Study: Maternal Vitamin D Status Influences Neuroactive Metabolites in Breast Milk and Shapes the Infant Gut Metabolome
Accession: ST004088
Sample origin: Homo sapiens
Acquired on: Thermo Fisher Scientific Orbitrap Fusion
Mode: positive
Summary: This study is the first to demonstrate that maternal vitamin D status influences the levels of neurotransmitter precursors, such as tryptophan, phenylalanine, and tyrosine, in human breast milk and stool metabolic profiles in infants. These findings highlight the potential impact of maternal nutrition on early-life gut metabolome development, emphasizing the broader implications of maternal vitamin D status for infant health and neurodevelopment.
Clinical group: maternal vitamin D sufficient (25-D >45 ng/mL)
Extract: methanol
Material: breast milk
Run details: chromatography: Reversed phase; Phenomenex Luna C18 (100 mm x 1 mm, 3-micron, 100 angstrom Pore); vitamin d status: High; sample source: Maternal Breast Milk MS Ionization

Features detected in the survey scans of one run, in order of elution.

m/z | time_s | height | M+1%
218.1387 | 190 | 1.9e4 | -
542.6425 | 190 | 1.6e4 | -
371.3001 | 190 | 9.0e4 | -
211.5521 | 190 | 2.2e4 | -
169.0515 | 191 | 1.4e4 | -
210.5330 | 191 | 4.7e4 | -
371.2261 | 191 | 1.7e4 | -
372.3037 | 191 | 3.1e4 | -
271.2267 | 191 | 1.4e4 | -
371.2837 | 191 | 1.3e4 | -
371.3504 | 192 | 1.9e4 | -
199.0251 | 192 | 1.9e4 | -
362.5993 | 192 | 1.5e4 | -
541.1402 | 194 | 6.1e4 | -
372.0810 | 194 | 3.1e4 | -
221.5362 | 194 | 2.1e4 | -
362.0972 | 194 | 4.7e4 | -
165.0546 | 194 | 3.3e4 | -
200.0253 | 194 | 2.2e4 | -
371.2308 | 194 | 2.1e4 | -
123.0441 | 194 | 2.8e4 | -
369.0856 | 194 | 1.8e4 | -
371.2919 | 195 | 4.3e4 | -
191.0389 | 196 | 2.8e4 | -
371.2257 | 196 | 1.9e4 | -
512.1966 | 196 | 5.7e4 | -
524.1965 | 196 | 4.2e4 | -
541.6418 | 196 | 2.9e4 | -
369.3190 | 196 | 2.0e4 | -
384.1784 | 196 | 1.4e4 | -
255.1227 | 198 | 1.4e4 | -
513.1999 | 198 | 1.4e4 | -
136.0757 | 199 | 3.7e4 | -
153.0034 | 199 | 1.4e4 | -
371.3444 | 199 | 2.7e4 | -
154.0863 | 200 | 1.3e4 | -
371.2622 | 200 | 3.3e4 | -
372.3323 | 200 | 2.6e4 | -
371.3712 | 200 | 1.6e4 | -
259.1036 | 201 | 8.3e4 | -
192.9794 | 201 | 1.3e4 | -
542.1410 | 202 | 3.2e4 | -
169.0520 | 202 | 1.4e4 | -
369.3192 | 202 | 1.4e4 | -
434.3008 | 203 | 1.5e4 | -
414.3571 | 203 | 1.4e4 | -
543.1388 | 203 | 1.3e4 | -
220.5385 | 204 | 3.8e4 | -
371.2922 | 206 | 4.0e4 | -
487.0373 | 208 | 1.6e4 | -
258.1703 | 209 | 1.4e4 | -
474.2174 | 210 | 4.7e4 | 18
502.4094 | 210 | 2.0e4 | -
309.2150 | 210 | 1.7e4 | -
371.2621 | 210 | 3.5e4 | -
371.3997 | 211 | 2.0e4 | -
371.2834 | 211 | 1.8e4 | -
135.1169 | 211 | 1.4e4 | -
133.1053 | 212 | 1.7e4 | -
371.3365 | 212 | 5.2e4 | -
150.0444 | 212 | 1.9e4 | -
369.5849 | 214 | 1.4e4 | -
167.1431 | 216 | 1.5e4 | -
372.3320 | 216 | 2.6e4 | -
369.3190 | 216 | 1.8e4 | -
371.3606 | 216 | 1.8e4 | -
434.3007 | 216 | 1.7e4 | -
169.0521 | 216 | 1.4e4 | -
371.3483 | 217 | 1.6e4 | -
130.0499 | 218 | 5.9e4 | -
332.5618 | 218 | 2.4e4 | -
544.0712 | 219 | 1.4e4 | -
371.3446 | 220 | 2.5e4 | -
472.1653 | 220 | 1.4e4 | -
437.9722 | 220 | 1.3e4 | -
225.0429 | 220 | 1.4e4 | -
371.2274 | 221 | 2.0e4 | -
371.2659 | 222 | 3.7e4 | -
219.9665 | 222 | 1.8e4 | -
147.0288 | 222 | 1.4e4 | -
588.0608 | 223 | 3.1e4 | -
372.3036 | 223 | 2.8e4 | -
124.0394 | 223 | 1.5e4 | -
371.3525 | 223 | 2.1e4 | -
169.0513 | 224 | 1.4e4 | -
371.3650 | 224 | 3.4e4 | -
589.0680 | 225 | 2.9e4 | -
242.9824 | 225 | 2.4e4 | -
287.9800 | 225 | 2.4e4 | -
175.0237 | 225 | 1.6e4 | -
371.4007 | 226 | 2.3e4 | -
371.2881 | 228 | 2.0e4 | -
371.2741 | 228 | 1.3e4 | -
194.0812 | 228 | 1.3e4 | -
210.0608 | 229 | 1.5e4 | -
371.2270 | 229 | 2.0e4 | -
149.0961 | 229 | 1.4e4 | -
371.3531 | 229 | 1.3e4 | -
169.0519 | 230 | 1.3e4 | -
372.3322 | 231 | 2.2e4 | -
371.3673 | 232 | 2.7e4 | -
372.3027 | 235 | 2.5e4 | -
116.1070 | 235 | 2.0e4 | -
171.0652 | 235 | 1.9e4 | -
371.2760 | 235 | 1.4e4 | -
371.4022 | 237 | 2.1e4 | -
372.3035 | 237 | 2.6e4 | -
371.3535 | 237 | 1.5e4 | -
371.2289 | 238 | 2.1e4 | -
221.5363 | 238 | 1.4e4 | -
371.3482 | 238 | 2.0e4 | -
371.2837 | 238 | 1.7e4 | -
434.3005 | 238 | 1.5e4 | -
372.3325 | 240 | 2.2e4 | -
371.2923 | 241 | 3.3e4 | -
371.3976 | 241 | 1.8e4 | -
113.0346 | 242 | 2.0e4 | -
369.3190 | 244 | 2.1e4 | -
217.1070 | 245 | 3.5e4 | -
371.2829 | 245 | 2.3e4 | -
377.3255 | 245 | 1.5e4 | -
371.3660 | 246 | 3.0e4 | -
372.3037 | 250 | 3.0e4 | -
371.2672 | 251 | 2.1e4 | -
169.0519 | 253 | 1.4e4 | -
107.0856 | 254 | 1.7e4 | -
371.3616 | 255 | 2.3e4 | -
371.3535 | 255 | 1.6e4 | -
169.0518 | 255 | 1.3e4 | -
197.0809 | 256 | 1.3e4 | -
225.0910 | 259 | 1.7e4 | -
372.3032 | 261 | 2.6e4 | -
156.1019 | 262 | 1.4e4 | -
434.3005 | 262 | 1.3e4 | -
371.2929 | 263 | 3.6e4 | -
369.3192 | 263 | 1.8e4 | -
371.2635 | 264 | 2.9e4 | -
371.3541 | 264 | 1.8e4 | -
371.3617 | 265 | 1.9e4 | -
371.3485 | 266 | 2.7e4 | -
371.3744 | 266 | 1.3e4 | -
371.2502 | 266 | 1.5e4 | -
371.3365 | 266 | 5.2e4 | -
371.3443 | 266 | 2.4e4 | -
371.3647 | 268 | 2.7e4 | -
371.3004 | 269 | 1.1e5 | -
371.4028 | 269 | 2.0e4 | -
372.3322 | 270 | 2.1e4 | -
253.2162 | 273 | 1.6e4 | -
201.1122 | 275 | 1.7e4 | -
371.3645 | 275 | 2.4e4 | -
169.0522 | 275 | 1.4e4 | -
169.0521 | 277 | 1.5e4 | -
371.3993 | 279 | 1.9e4 | -
221.1023 | 280 | 1.5e4 | -
371.3552 | 280 | 2.1e4 | -
371.3692 | 281 | 1.9e4 | -
369.3191 | 281 | 1.7e4 | -
169.0520 | 281 | 1.4e4 | -
372.3037 | 282 | 2.9e4 | -
371.4037 | 283 | 2.0e4 | -
169.0517 | 284 | 1.3e4 | -
371.2760 | 286 | 2.6e4 | -
371.3482 | 286 | 2.3e4 | -
402.2973 | 287 | 2.1e4 | -
371.3660 | 287 | 2.4e4 | -
647.2293 | 290 | 1.5e4 | -
371.3570 | 290 | 1.5e4 | -
372.3021 | 292 | 2.3e4 | -
372.3323 | 293 | 2.0e4 | -
148.0685 | 294 | 1.4e4 | -
371.3635 | 294 | 2.7e4 | -
371.3540 | 294 | 1.3e4 | -
209.1900 | 295 | 1.4e4 | -
434.3003 | 295 | 1.3e4 | -
169.0518 | 296 | 1.3e4 | -
371.3405 | 297 | 3.5e4 | -
636.7199 | 298 | 1.6e4 | -
369.3189 | 300 | 2.0e4 | -
434.3007 | 300 | 1.3e4 | -
181.9508 | 300 | 1.7e4 | -
371.2923 | 301 | 3.3e4 | -
372.3323 | 301 | 2.1e4 | -
371.3649 | 302 | 2.5e4 | -
163.9650 | 303 | 1.6e4 | -
169.0519 | 303 | 1.4e4 | -
143.9590 | 305 | 2.6e4 | -
371.2265 | 306 | 2.0e4 | -
161.9696 | 307 | 3.6e4 | -
372.3029 | 307 | 2.7e4 | -
371.2746 | 307 | 1.5e4 | -
371.3522 | 307 | 1.3e4 | -
371.3625 | 309 | 2.4e4 | -
369.3189 | 309 | 1.3e4 | -
169.0521 | 310 | 1.3e4 | -
371.3483 | 313 | 2.0e4 | -
371.3679 | 314 | 2.8e4 | -
371.4033 | 315 | 2.0e4 | -
460.3626 | 315 | 2.6e4 | -
371.3985 | 315 | 1.6e4 | -
